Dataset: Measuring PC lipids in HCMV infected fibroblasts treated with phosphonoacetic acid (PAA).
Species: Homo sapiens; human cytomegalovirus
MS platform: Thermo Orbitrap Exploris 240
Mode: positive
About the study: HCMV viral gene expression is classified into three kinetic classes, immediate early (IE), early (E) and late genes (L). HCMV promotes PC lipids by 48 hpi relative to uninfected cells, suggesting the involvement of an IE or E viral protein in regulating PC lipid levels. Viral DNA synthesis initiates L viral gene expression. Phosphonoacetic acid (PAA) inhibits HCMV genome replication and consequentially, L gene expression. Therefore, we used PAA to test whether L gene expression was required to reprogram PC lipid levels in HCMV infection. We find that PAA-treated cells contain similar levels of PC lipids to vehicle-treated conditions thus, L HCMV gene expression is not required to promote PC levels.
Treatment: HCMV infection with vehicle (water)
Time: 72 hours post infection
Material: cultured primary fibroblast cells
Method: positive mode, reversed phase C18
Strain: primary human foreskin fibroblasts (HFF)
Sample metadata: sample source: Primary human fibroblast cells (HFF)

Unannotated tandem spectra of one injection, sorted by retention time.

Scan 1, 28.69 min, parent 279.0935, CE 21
149.0232;1000
279.0928;708
167.0340;349
57.0699;138
163.0189;76
99.9147;63

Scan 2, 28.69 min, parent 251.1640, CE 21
251.1644;1000
203.0857;914
225.2729;233
115.9222;212
103.8976;211
223.0755;202
61.9808;201
85.8713;196
138.8361;190
83.0209;172

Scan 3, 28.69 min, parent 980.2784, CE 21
203.0861;1000
159.8895;212
519.5100;205
228.9897;189
234.7592;171
132.9957;170

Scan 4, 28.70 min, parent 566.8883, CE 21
149.0712;1000
62.2952;986
357.7382;977
158.6695;973
100.3279;966
321.6026;944
145.7219;943
215.5170;933

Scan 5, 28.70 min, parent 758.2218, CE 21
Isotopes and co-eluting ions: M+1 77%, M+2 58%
758.2213;1000
299.0618;308
281.0504;152
415.0363;134
429.0900;132
203.0851;129
359.0278;115
503.1088;112
355.0692;110
221.0845;75
149.0446;66
341.0176;55
239.0947;43
225.0434;36
167.0555;34
184.0726;34
503.1468;24
504.1084;24
475.3288;24
124.8344;23
266.2929;22
164.0442;21

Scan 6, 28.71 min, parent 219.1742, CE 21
219.1741;1000
190.1243;72
77.8868;65
59.9651;63
50.0023;60

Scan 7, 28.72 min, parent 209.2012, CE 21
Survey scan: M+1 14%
209.2011;1000
149.0231;25

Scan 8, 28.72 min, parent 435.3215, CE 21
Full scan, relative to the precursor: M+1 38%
56.9400;1000
69.0289;986
54.9471;950
70.0896;821

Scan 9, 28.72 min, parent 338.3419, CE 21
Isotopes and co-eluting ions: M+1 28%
338.3413;1000
202.0779;556
203.0857;100
265.0056;95
93.9019;94
306.3436;94
84.0250;93
142.1599;91
237.9800;88
121.0486;83

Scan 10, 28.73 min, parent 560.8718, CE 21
202.0776;1000
427.9363;152
251.8706;150
407.3554;145
124.9998;145
100.0965;144
91.9641;138
203.0857;137
152.1807;135
171.9141;133
482.9930;126

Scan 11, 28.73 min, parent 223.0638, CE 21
223.0638;1000
202.0777;693
149.0237;198
161.9648;143
54.9668;128

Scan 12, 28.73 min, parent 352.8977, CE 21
202.0780;1000
341.0729;190
73.8739;182
135.9239;173
174.1989;157
188.1474;147

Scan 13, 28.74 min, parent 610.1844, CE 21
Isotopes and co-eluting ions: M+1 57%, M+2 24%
610.1836;1000
355.0696;777
202.0774;520
239.0948;123
299.0603;116
281.0523;114
221.0839;99
356.0673;93
383.4340;83
367.0566;82
79.9043;79
502.9099;77
564.9139;76
346.9006;73
129.9693;71
545.9831;71

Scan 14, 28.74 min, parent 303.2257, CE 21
202.0779;1000
102.1278;603
125.7229;269
164.5304;240
161.6743;238
98.5801;228
137.3541;216
62.1362;207
56.6755;207
64.4980;202
61.8185;201
51.3246;200
79.8736;184

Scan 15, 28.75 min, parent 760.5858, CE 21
760.5864;1000
184.0732;962
299.0616;695
202.0781;577
281.0515;431
300.0622;367
301.0591;313
431.0869;295
149.0449;270
417.0368;256
355.0695;243
361.0260;236
429.0881;235
505.1066;234
357.0667;221
415.0366;204
359.0300;190
430.0922;170
225.0423;158
360.0296;157
361.2708;154
341.0191;150

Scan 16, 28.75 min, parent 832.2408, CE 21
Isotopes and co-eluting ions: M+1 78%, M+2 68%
832.2406;1000
355.0695;412
202.0777;263
299.0621;184
221.0845;113
359.0299;91
281.0514;78
285.0102;57
415.0370;57
239.0954;50
615.4735;50
633.2733;48
408.1260;46
427.1152;46
250.2004;45
374.2031;43
123.1249;41
601.7498;39

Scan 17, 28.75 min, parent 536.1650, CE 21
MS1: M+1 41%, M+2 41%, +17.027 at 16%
202.0776;1000
536.1657;431
299.0615;421
281.0500;295
359.0287;208
164.9210;193
484.8859;177
101.8775;168
503.1058;168
203.0833;165
128.9097;161
208.0331;160
119.0280;155
449.0983;150
240.9314;138

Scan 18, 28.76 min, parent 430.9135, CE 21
202.0777;1000
158.9637;804
98.9843;375
368.8217;193
106.0679;190
170.1043;179
78.9860;164

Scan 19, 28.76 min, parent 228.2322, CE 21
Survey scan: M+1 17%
228.2319;1000
202.0773;285
203.0837;74
76.0062;56
73.0330;51

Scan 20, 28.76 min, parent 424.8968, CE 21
202.0779;1000
158.9645;559
424.8972;306
184.9827;189
361.3927;171
237.1284;159
109.1218;154
50.0483;154
50.9495;151
367.1109;151

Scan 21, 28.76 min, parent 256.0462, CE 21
256.0455;1000
194.0094;649
202.0776;398
203.0842;101

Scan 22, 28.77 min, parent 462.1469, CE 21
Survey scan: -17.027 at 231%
349.4265;1000
428.0019;912
124.1476;878
107.8661;849
108.0666;843
414.9283;825
252.0525;793

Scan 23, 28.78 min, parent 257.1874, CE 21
257.1881;1000
229.8241;103
225.2263;100
87.0926;91
177.0311;88
159.8774;86

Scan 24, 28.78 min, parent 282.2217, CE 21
282.2215;1000
90.9766;212
169.9131;145
91.1156;141
99.0580;136

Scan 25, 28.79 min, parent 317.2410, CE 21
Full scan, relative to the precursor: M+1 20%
203.0853;1000
102.1277;377
285.9928;105
69.9670;92

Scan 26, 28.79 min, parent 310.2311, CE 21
310.2312;1000
207.1857;608
70.9958;230
125.1080;202
73.9696;201

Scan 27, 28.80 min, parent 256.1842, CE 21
256.1842;1000
194.0094;121
133.9793;17
161.0904;15
61.9269;14
68.8892;14

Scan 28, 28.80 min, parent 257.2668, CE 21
257.2668;1000
241.8936;65
108.1410;56
208.1921;55

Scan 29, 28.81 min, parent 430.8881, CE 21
158.9641;1000
98.9842;585
208.9536;333
337.1180;303
407.9041;290
103.1396;286
154.1776;269
232.8595;262

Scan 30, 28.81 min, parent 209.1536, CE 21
203.0856;1000
209.1534;974
202.0665;336
126.9454;193
64.9051;181
87.8906;172
188.2383;171
136.8836;155

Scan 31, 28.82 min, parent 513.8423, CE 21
194.1385;1000
108.0579;999
76.9919;995
387.4373;988
217.2658;940
88.9549;923
478.0164;867
94.0922;857

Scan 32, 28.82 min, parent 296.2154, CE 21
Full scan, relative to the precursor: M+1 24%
296.2154;1000
207.1857;541
203.0857;387
125.1072;298
90.9767;136
183.9006;61
218.9011;60
51.9101;58
66.0100;56

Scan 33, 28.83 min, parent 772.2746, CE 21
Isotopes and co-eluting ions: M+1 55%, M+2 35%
772.2739;1000
95.1687;555
118.5884;551
268.3925;522
281.9778;501
85.1222;479
198.6784;469

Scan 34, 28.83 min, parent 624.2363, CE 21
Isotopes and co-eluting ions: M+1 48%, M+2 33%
624.2344;1000
295.1029;777
221.0848;633
239.0953;475
347.7835;432
110.9753;418
369.1221;401
569.5767;382
69.9306;359
209.1102;342

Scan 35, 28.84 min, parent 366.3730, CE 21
366.3724;1000
203.0855;936
54.9923;174
126.0975;173
196.0990;161
69.9672;154

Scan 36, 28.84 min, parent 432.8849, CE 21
203.0855;1000
432.8841;257
98.9843;248
314.2900;158
131.1669;157
92.9766;137
290.6796;133
72.9080;131
295.1951;129

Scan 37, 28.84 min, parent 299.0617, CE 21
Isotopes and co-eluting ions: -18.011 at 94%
180.4233;1000
151.6088;785
62.2862;783
70.1527;765
189.1442;751
135.2799;738

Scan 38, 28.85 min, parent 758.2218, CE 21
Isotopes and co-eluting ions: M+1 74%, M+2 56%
758.2217;1000
299.0617;240
359.0283;135
355.0700;128
429.0890;127
415.0365;92
281.0515;90
149.0450;80
503.1064;77
341.0185;67
221.0844;61
239.0953;49
225.0428;47
295.1047;29
184.0733;27
340.9937;26
658.9864;25
149.8881;23
447.3502;21
660.9460;21
327.1111;21
603.8217;21

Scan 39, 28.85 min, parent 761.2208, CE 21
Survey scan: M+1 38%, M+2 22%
761.2220;1000
203.0862;388
184.0736;178
300.0618;92
466.8536;68
283.0499;66
391.6922;66
304.2659;64
690.6030;62

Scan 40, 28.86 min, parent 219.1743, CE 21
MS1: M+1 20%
219.1745;1000
82.9630;72
66.0041;59

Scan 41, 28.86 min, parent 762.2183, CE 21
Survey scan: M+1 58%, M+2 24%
762.2177;1000
184.0734;170
125.9336;159
574.2313;154
111.0719;142
329.1900;140
386.8491;136
490.2813;127

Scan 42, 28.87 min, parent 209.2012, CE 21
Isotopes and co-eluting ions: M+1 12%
209.2012;1000
149.0236;30
95.0013;20
52.0331;19
179.9953;18

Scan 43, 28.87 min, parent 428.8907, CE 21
359.0285;1000
149.0454;560
366.9933;552
356.7453;500
237.9835;489
98.9845;487

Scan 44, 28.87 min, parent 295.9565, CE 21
207.1859;1000
90.9767;485
125.1075;414
295.9562;196
231.8875;165
107.9371;162
152.1012;150
58.9220;144
242.2044;142

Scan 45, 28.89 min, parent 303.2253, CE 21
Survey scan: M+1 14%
203.0851;1000
102.1277;644
221.2675;198
93.9986;191
269.7567;186
56.9495;179
165.9541;170
139.8302;156

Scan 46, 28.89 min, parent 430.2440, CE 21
203.0850;1000
158.9642;290
98.9841;175
430.2444;174
285.1988;162
299.0925;154
76.0676;148
287.2421;146
201.7872;139

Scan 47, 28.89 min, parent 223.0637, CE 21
223.0633;1000
78.9753;157
184.7847;141
56.9536;140
84.9030;140
133.9875;138
59.0414;128

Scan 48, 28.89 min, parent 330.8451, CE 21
203.0855;1000
114.9589;129
208.7909;125
51.0429;109

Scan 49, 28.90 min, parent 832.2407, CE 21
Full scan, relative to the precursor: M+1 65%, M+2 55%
832.2399;1000
355.0699;523
221.0845;133
239.0957;106
299.0621;98
281.0516;82
415.0382;81
225.0435;58
285.0093;56
541.1940;53
254.8514;52
608.2519;49
99.1344;46
106.8986;45

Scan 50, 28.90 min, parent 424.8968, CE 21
158.9640;1000
424.8957;628
325.0163;285
64.9773;284
282.0895;270
415.4096;248
212.2082;228
180.2302;225

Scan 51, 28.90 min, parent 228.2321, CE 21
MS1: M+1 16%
228.2321;1000
94.3386;62
214.5039;59
123.6904;56
183.2734;56
50.2753;55
83.1228;54
96.1896;53

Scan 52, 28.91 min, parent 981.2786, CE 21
981.2757;1000
341.0173;821
504.4553;627
241.9328;615
174.9147;608
209.1438;598
166.9421;580

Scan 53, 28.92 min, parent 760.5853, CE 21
184.0733;1000
760.5856;800
299.0622;750
301.0597;522
431.0865;489
300.0624;486
281.0518;429
283.0501;424
415.0362;384
355.0711;382
359.0283;338
149.0451;324
361.0265;276
417.0341;272
356.0709;234
505.1041;232
360.0294;229
517.7965;223
646.7838;196
626.9563;185

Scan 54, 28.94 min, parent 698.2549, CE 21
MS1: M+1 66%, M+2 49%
698.2554;1000
202.0784;910
239.0952;475
295.1036;450
221.0848;370
225.0428;349
369.1223;285
299.0628;261
515.7495;225
170.8030;207
267.2863;207
619.0325;200
100.9309;179

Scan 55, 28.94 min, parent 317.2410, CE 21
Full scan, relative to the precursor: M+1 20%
202.0782;1000
102.1277;922
172.8964;205

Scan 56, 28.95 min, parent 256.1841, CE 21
256.1841;1000
194.0093;123
202.0776;86
58.0760;18
62.0909;17
60.0140;16
194.1296;16
77.0344;16
239.0873;15
244.9233;15
178.1450;14
232.9537;14

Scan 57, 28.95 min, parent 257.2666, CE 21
257.2666;1000
202.0778;401
195.0128;127
50.9959;77
170.0648;74
74.9583;73

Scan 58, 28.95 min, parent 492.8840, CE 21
102.1276;1000
202.0775;397
158.9640;160
492.8832;126
254.9361;75
378.2609;73
383.4116;68
369.8712;64
453.4737;64
85.9653;63
239.2560;63

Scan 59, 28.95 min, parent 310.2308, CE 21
310.2313;1000
202.0776;818
203.0850;315
207.1854;289
125.1073;277
177.8249;188
105.0166;187
87.0490;179
66.9668;151

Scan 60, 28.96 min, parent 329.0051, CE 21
202.0778;1000
127.9958;187
65.9115;175
329.0060;173

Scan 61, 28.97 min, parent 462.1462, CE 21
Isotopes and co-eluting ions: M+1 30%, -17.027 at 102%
202.0775;1000
151.0105;157
203.0842;146
172.2168;139
266.8581;137
403.6539;122
63.9186;119

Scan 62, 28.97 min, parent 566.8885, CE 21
202.0774;1000
203.0840;235
320.3647;189
64.0085;186
373.9237;183
107.9853;177
241.9312;173

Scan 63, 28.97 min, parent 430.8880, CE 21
202.0780;1000
158.9641;850
98.9843;347
361.0253;212
140.1854;204
353.9535;190
187.0623;189
426.1555;186
89.9240;182
196.7735;175
